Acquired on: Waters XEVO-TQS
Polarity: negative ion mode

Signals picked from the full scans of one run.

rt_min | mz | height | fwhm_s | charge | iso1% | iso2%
2.38 | 324.630 | 1.7e6 | 24 | - | - | -
2.38 | 297.354 | 1.6e6 | 20 | - | - | -
2.38 | 239.085 | 1.3e6 | 16 | - | - | -
2.41 | 168.774 | 2.5e6 | 63 | - | - | -
2.41 | 294.792 | 1.5e6 | 16 | - | - | -
2.41 | 226.022 | 1.3e6 | 10 | - | - | -
2.41 | 218.722 | 1.1e6 | 24 | - | - | -
2.45 | 161.730 | 2.2e6 | 84 | - | - | -
2.45 | 187.537 | 1.9e6 | 33 | - | - | -
2.45 | 223.397 | 1.6e6 | 18 | - | - | -
2.48 | 94.489 | 2.9e6 | 71 | - | - | -
2.48 | 204.058 | 2.8e6 | 12 | - | - | -
2.48 | 335.131 | 2.2e6 | 22 | - | - | -
2.48 | 154.494 | 2.1e6 | 35 | - | - | -
2.48 | 212.959 | 2.1e6 | 16 | - | - | -
2.48 | 137.011 | 1.8e6 | 29 | - | - | -
2.48 | 207.452 | 1.8e6 | 12 | - | - | -
2.48 | 223.909 | 1.7e6 | 63 | - | - | -
2.48 | 223.525 | 1.6e6 | 22 | - | - | -
2.48 | 194.837 | 1.6e6 | 14 | - | - | -
2.51 | 203.738 | 4.0e6 | 45 | - | - | -
2.51 | 206.043 | 3.7e6 | 55 | - | - | -
2.51 | 168.838 | 2.1e6 | 20 | - | - | -
2.51 | 221.732 | 2.1e6 | 24 | - | - | -
2.51 | 207.132 | 1.8e6 | 12 | - | - | -
2.51 | 294.857 | 1.7e6 | 22 | - | - | -
2.51 | 212.575 | 1.4e6 | 12 | - | - | -
2.55 | 206.171 | 4.0e6 | 12 | - | - | -
2.55 | 168.582 | 2.4e6 | 27 | - | - | -
2.55 | 219.170 | 2.2e6 | 51 | - | - | -
2.55 | 96.730 | 2.1e6 | 18 | - | - | -
2.55 | 283.331 | 1.8e6 | 16 | - | - | -
2.55 | 96.922 | 1.7e6 | 14 | - | - | -
2.55 | 134.322 | 1.7e6 | 14 | - | - | -
2.58 | 61.763 | 1.2e7 | 18 | - | - | -
2.58 | 62.147 | 1.1e7 | 14 | - | - | -
2.58 | 136.307 | 9.8e6 | 8 | - | - | -
2.58 | 61.571 | 8.9e6 | 16 | - | - | -
2.58 | 61.251 | 6.5e6 | 14 | - | - | -
2.58 | 94.937 | 5.5e6 | 71 | - | - | -
2.58 | 61.443 | 4.8e6 | 16 | - | - | -
2.58 | 61.379 | 4.1e6 | 16 | - | - | -
2.58 | 232.297 | 3.1e6 | 94 | - | - | -
2.58 | 168.646 | 2.1e6 | 27 | - | - | -
2.58 | 283.203 | 2.1e6 | 104 | - | - | -
2.58 | 296.970 | 2.0e6 | 67 | - | - | -
2.58 | 60.418 | 1.8e6 | 16 | - | - | -
2.62 | 173.001 | 5.0e6 | 14 | - | - | -
2.62 | 173.321 | 4.2e6 | 14 | - | - | -
2.62 | 169.030 | 2.8e6 | 35 | - | - | -
2.62 | 161.986 | 2.6e6 | 47 | - | - | -
2.62 | 236.780 | 2.3e6 | 110 | - | - | -
2.62 | 282.947 | 2.3e6 | 18 | - | - | -
2.62 | 283.075 | 1.9e6 | 49 | - | - | -
2.62 | 160.065 | 1.8e6 | 16 | - | - | -
2.62 | 339.229 | 1.7e6 | 45 | - | - | -
2.62 | 236.587 | 1.7e6 | 20 | - | - | -
2.62 | 334.747 | 1.6e6 | 24 | - | - | -
2.62 | 338.717 | 1.5e6 | 20 | - | - | -
2.65 | 60.930 | 7.2e6 | 16 | - | - | -
2.65 | 60.610 | 5.8e6 | 16 | - | - | -
2.65 | 95.129 | 5.7e6 | 18 | - | - | -
2.65 | 132.657 | 3.5e6 | 10 | - | - | -
2.65 | 135.346 | 2.8e6 | 10 | - | - | -
2.65 | 154.750 | 2.7e6 | 45 | - | - | -
2.65 | 155.134 | 2.2e6 | 16 | - | - | -
2.65 | 207.708 | 2.1e6 | 27 | - | - | -
2.65 | 296.649 | 1.8e6 | 22 | - | - | -
2.65 | 297.482 | 1.8e6 | 12 | - | - | -
2.68 | 61.827 | 1.1e7 | 16 | - | - | -
2.68 | 94.809 | 7.7e6 | 20 | - | - | -
2.68 | 61.315 | 5.6e6 | 14 | - | - | -
2.68 | 173.065 | 5.0e6 | 12 | - | - | -
2.68 | 147.065 | 4.3e6 | 12 | - | - | -
2.68 | 94.553 | 3.9e6 | 33 | - | - | -
2.68 | 147.258 | 3.1e6 | 12 | - | - | -
2.68 | 147.130 | 3.1e6 | 22 | - | - | -
2.68 | 204.250 | 2.9e6 | 29 | - | - | -
2.68 | 137.139 | 2.8e6 | 14 | - | - | -
2.68 | 155.070 | 2.4e6 | 24 | - | - | -
2.68 | 173.385 | 2.4e6 | 67 | - | - | -
2.68 | 207.644 | 2.3e6 | 80 | - | - | -
2.68 | 132.337 | 2.1e6 | 12 | - | - | -
2.68 | 339.101 | 2.1e6 | 43 | - | - | -
2.68 | 219.362 | 2.0e6 | 31 | - | - | -
2.68 | 310.672 | 1.9e6 | 14 | - | - | -
2.68 | 338.781 | 1.9e6 | 29 | - | - | -
2.68 | 255.221 | 1.9e6 | 35 | - | - | -
2.68 | 233.386 | 1.8e6 | 10 | - | - | -
2.68 | 218.914 | 1.7e6 | 18 | - | - | -
2.68 | 334.875 | 1.6e6 | 16 | - | - | -
2.68 | 255.285 | 1.4e6 | 27 | - | - | -
2.68 | 213.215 | 1.4e6 | 20 | - | - | -
2.68 | 159.937 | 1.3e6 | 16 | - | - | -
2.68 | 219.426 | 1.2e6 | 22 | - | - | -
2.72 | 313.425 | 2.5e6 | 33 | - | - | -
2.72 | 218.786 | 2.4e6 | 10 | - | - | -
2.72 | 296.906 | 2.1e6 | 31 | - | - | -
2.72 | 293.000 | 2.0e6 | 37 | - | - | -
2.72 | 297.034 | 1.8e6 | 35 | - | - | -
2.72 | 283.267 | 1.6e6 | 27 | - | - | -
2.72 | 187.601 | 1.5e6 | 29 | - | - | -
2.72 | 236.331 | 1.1e6 | 16 | - | - | -
2.75 | 336.860 | 2.0e6 | 24 | - | - | -
2.75 | 146.553 | 1.8e6 | 18 | - | - | -
2.75 | 214.880 | 1.4e6 | 16 | - | - | -
2.79 | 339.421 | 1.9e6 | 33 | - | - | -
2.82 | 212.959 | 2.3e6 | 12 | - | - | -
2.82 | 218.850 | 2.1e6 | 69 | - | - | -
2.82 | 237.164 | 1.7e6 | 16 | - | - | -
2.82 | 187.793 | 1.2e6 | 12 | - | - | -
2.85 | 155.006 | 2.2e6 | 55 | - | - | -
2.85 | 255.157 | 1.5e6 | 22 | - | - | -
2.85 | 313.809 | 1.4e6 | 16 | - | - | -
2.85 | 255.093 | 1.4e6 | 16 | - | - | -
2.89 | 160.129 | 2.0e6 | 31 | - | - | -
2.92 | 254.965 | 2.0e6 | 49 | - | - | -
2.92 | 283.459 | 1.9e6 | 16 | - | - | -
2.92 | 114.662 | 1.2e6 | 27 | - | - | -
2.96 | 314.130 | 2.2e6 | 22 | - | - | -
2.96 | 294.792 | 2.1e6 | 10 | - | - | -
2.96 | 325.655 | 2.0e6 | 31 | - | - | -
2.96 | 212.895 | 1.8e6 | 14 | - | - | -
2.96 | 124.011 | 1.6e6 | 22 | - | - | -
2.99 | 154.878 | 2.9e6 | 43 | - | - | -
2.99 | 283.523 | 2.6e6 | 53 | - | - | -
2.99 | 155.134 | 2.3e6 | 33 | - | - | -
2.99 | 297.226 | 1.5e6 | 16 | - | - | -
2.99 | 313.938 | 1.5e6 | 18 | - | - | -
2.99 | 235.819 | 1.4e6 | 24 | - | - | -
3.02 | 297.162 | 1.4e6 | 12 | - | - | -
3.02 | 194.773 | 1.2e6 | 20 | - | - | -
3.06 | 137.204 | 1.9e6 | 24 | - | - | -
3.06 | 295.561 | 1.7e6 | 16 | - | - | -
3.06 | 96.730 | 1.6e6 | 18 | - | - | -
3.06 | 206.876 | 1.6e6 | 16 | - | - | -
3.06 | 254.837 | 1.5e6 | 31 | - | - | -
3.09 | 94.425 | 2.2e6 | 29 | - | - | -
3.09 | 154.814 | 1.8e6 | 47 | - | - | -
3.09 | 296.777 | 1.7e6 | 18 | - | - | -
3.09 | 311.632 | 1.3e6 | 20 | - | - | -
3.09 | 207.772 | 1.2e6 | 20 | - | - | -
3.13 | 173.129 | 5.9e6 | 10 | - | - | -
3.13 | 313.489 | 2.1e6 | 20 | - | - | -
3.13 | 154.494 | 1.8e6 | 14 | - | - | -
3.13 | 283.139 | 1.7e6 | 22 | - | - | -
3.16 | 61.507 | 5.7e6 | 16 | - | - | -
3.16 | 172.680 | 5.5e6 | 16 | - | - | -
3.16 | 146.681 | 5.4e6 | 10 | - | - | -
3.16 | 146.937 | 3.3e6 | 35 | - | - | -
3.16 | 95.385 | 2.7e6 | 27 | - | - | -
3.16 | 313.553 | 2.2e6 | 35 | - | - | -
3.16 | 123.627 | 2.0e6 | 12 | - | - | -
3.16 | 146.489 | 2.0e6 | 33 | - | - | -
3.16 | 168.518 | 1.9e6 | 35 | - | - | -
3.16 | 147.322 | 1.9e6 | 18 | - | - | -
3.16 | 234.538 | 1.5e6 | 10 | - | - | -
3.16 | 194.837 | 1.5e6 | 33 | - | - | -
3.16 | 334.747 | 1.2e6 | 14 | - | - | -
3.19 | 136.307 | 1.1e7 | 14 | - | - | -
3.19 | 61.699 | 1.1e7 | 18 | - | - | -
3.19 | 61.635 | 9.5e6 | 14 | - | - | -
3.19 | 60.674 | 9.0e6 | 16 | - | - | -
3.19 | 136.371 | 7.3e6 | 14 | - | - | -
3.19 | 60.994 | 7.1e6 | 29 | - | - | -
3.19 | 325.399 | 2.8e6 | 27 | - | - | -
3.19 | 219.106 | 2.4e6 | 108 | - | - | -
3.19 | 212.703 | 2.3e6 | 14 | - | - | -
3.19 | 297.610 | 2.2e6 | 22 | - | - | -
3.19 | 168.582 | 2.1e6 | 16 | - | - | -
3.19 | 212.767 | 1.9e6 | 12 | - | - | -
3.19 | 154.686 | 1.8e6 | 24 | - | - | -
3.19 | 223.845 | 1.8e6 | 14 | - | - | -
3.19 | 255.413 | 1.8e6 | 24 | - | - | -
3.19 | 218.914 | 1.7e6 | 31 | - | - | -
3.19 | 334.939 | 1.7e6 | 43 | - | - | -
3.19 | 134.514 | 1.7e6 | 14 | - | - | -
3.19 | 136.563 | 1.6e6 | 24 | - | - | -
3.19 | 328.792 | 1.5e6 | 16 | - | - | -
3.19 | 297.482 | 1.4e6 | 29 | - | - | -
3.23 | 61.571 | 9.0e6 | 14 | - | - | -
3.23 | 60.738 | 8.4e6 | 14 | - | - | -
3.23 | 60.482 | 6.3e6 | 14 | - | - | -
3.23 | 60.418 | 4.2e6 | 10 | - | - | -
3.23 | 325.527 | 3.1e6 | 16 | - | - | -
3.23 | 168.774 | 2.3e6 | 16 | - | - | -
3.23 | 310.672 | 2.1e6 | 33 | - | - | -
3.23 | 328.984 | 2.1e6 | 12 | - | - | -
3.23 | 314.002 | 2.0e6 | 67 | - | - | -
3.23 | 135.282 | 2.0e6 | 18 | - | - | -
3.23 | 132.465 | 2.0e6 | 18 | - | - | -
3.23 | 136.755 | 1.9e6 | 43 | - | - | -
3.23 | 311.440 | 1.8e6 | 43 | - | - | -
3.23 | 124.075 | 1.7e6 | 14 | - | - | -
3.23 | 137.011 | 1.7e6 | 20 | - | - | -
3.23 | 313.617 | 1.5e6 | 22 | - | - | -
3.23 | 339.037 | 1.4e6 | 16 | - | - | -
3.23 | 208.028 | 1.3e6 | 18 | - | - | -
3.23 | 137.139 | 1.2e6 | 27 | - | - | -
3.26 | 62.019 | 1.2e7 | 16 | - | - | -
